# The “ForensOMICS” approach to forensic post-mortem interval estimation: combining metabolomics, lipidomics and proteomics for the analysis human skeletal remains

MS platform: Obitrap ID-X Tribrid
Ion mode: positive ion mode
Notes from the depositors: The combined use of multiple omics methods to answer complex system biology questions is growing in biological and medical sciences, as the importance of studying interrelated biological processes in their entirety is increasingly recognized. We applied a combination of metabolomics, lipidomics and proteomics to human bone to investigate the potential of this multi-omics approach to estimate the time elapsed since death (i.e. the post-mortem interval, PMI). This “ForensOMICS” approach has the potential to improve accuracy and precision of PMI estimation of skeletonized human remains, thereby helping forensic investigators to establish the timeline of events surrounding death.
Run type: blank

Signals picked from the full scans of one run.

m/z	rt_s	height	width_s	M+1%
549.416	409	3.0e6	11	68
527.905	409	1.4e6	11	-
646.469	409	1.3e6	6	-
519.043	409	7.0e5	4	-
607.095	411	8.2e5	2	-
727.025	411	7.6e5	2	-
660.986	411	6.6e5	2	-
553.725	411	5.6e5	4	-
557.915	411	1.3e6	11	12
628.463	411	7.6e5	9	-
572.432	412	9.4e5	11	-
548.393	412	9.4e5	3	-
536.166	413	4.4e6	5	-
538.164	413	1.3e6	4	48
537.166	414	2.0e6	5	-
858.100	416	1.5e6	2	-
901.625	416	8.0e5	3	99
832.636	416	6.1e5	3	-
378.359	417	1.1e6	2	-
563.069	417	1.1e6	22	-
998.288	417	5.2e6	4	97
1026.319	417	3.7e6	2	89
726.524	417	2.3e6	2	-
857.599	417	1.7e6	2	-
638.472	417	1.7e6	22	10
778.046	417	1.4e6	3	-
1036.771	417	1.1e6	3	-
836.588	417	8.7e5	4	-
843.583	417	7.7e5	3	-
905.696	417	6.8e5	2	-
364.343	417	6.5e5	4	-
1212.876	417	6.5e5	2	-
554.463	417	6.5e5	1	-
964.714	417	6.4e5	2	-
793.065	417	5.7e5	1	-
1052.766	417	5.6e5	2	-
580.430	419	7.5e5	4	-
483.377	422	9.1e5	31	-
690.495	426	1.2e6	3	-
820.278	426	1.6e6	3	46
846.310	426	9.4e5	3	63
818.279	427	1.9e6	4	-
819.280	427	1.7e6	4	-
621.770	430	6.1e5	6	-
993.748	431	5.6e5	7	-
548.728	431	9.6e5	10	-
408.369	433	9.1e5	29	-
466.411	433	9.8e5	6	27
510.437	433	9.7e5	5	28
862.250	433	8.8e5	3	75
1124.824	433	7.5e5	5	-
772.614	433	7.2e5	15	-
554.463	433	6.6e5	4	31
1168.850	433	6.3e5	5	62
876.661	433	5.7e5	5	-
834.219	434	1.6e6	8	-
835.220	434	1.4e6	8	73
858.602	434	5.8e5	6	-
519.043	434	6.8e5	6	-
660.986	439	6.8e5	3	-
522.598	439	6.3e5	4	38
592.420	440	8.2e5	17	-
774.253	443	6.5e5	4	77
778.547	450	5.9e5	2	-
879.611	450	8.9e5	2	-
464.374	450	7.7e5	16	-
822.072	450	6.8e5	3	25
513.387	450	1.1e6	26	-
519.377	450	6.1e5	3	-
800.560	450	6.0e5	3	-
732.547	454	1.1e6	15	-
844.085	454	6.9e5	4	20
1072.307	455	4.1e6	4	93
1103.337	455	1.3e6	4	56
1100.337	456	1.9e6	4	105
1076.305	456	1.5e6	4	48
1075.306	457	2.6e6	4	-
1102.337	457	2.2e6	4	-
554.463	462	6.3e5	2	-
610.184	462	2.5e6	4	48
901.625	463	6.3e5	5	-
920.328	469	6.5e5	4	81
892.297	469	2.0e6	4	77
751.554	472	9.0e5	7	-
722.527	472	1.6e6	7	50
681.484	473	4.3e7	5	23
686.439	473	5.1e6	6	-
666.464	473	2.2e6	4	-
737.546	473	1.6e6	6	30
736.543	473	3.0e6	7	-
708.512	473	1.0e8	7	49
663.454	473	9.0e7	5	47
680.480	473	8.7e7	5	-
685.436	473	1.1e7	6	-
683.490	473	1.9e6	5	-
706.496	473	7.8e5	4	-
721.507	473	7.4e5	7	-
707.492	474	2.3e6	6	-
773.538	474	1.3e6	5	58
731.491	474	1.1e6	7	56
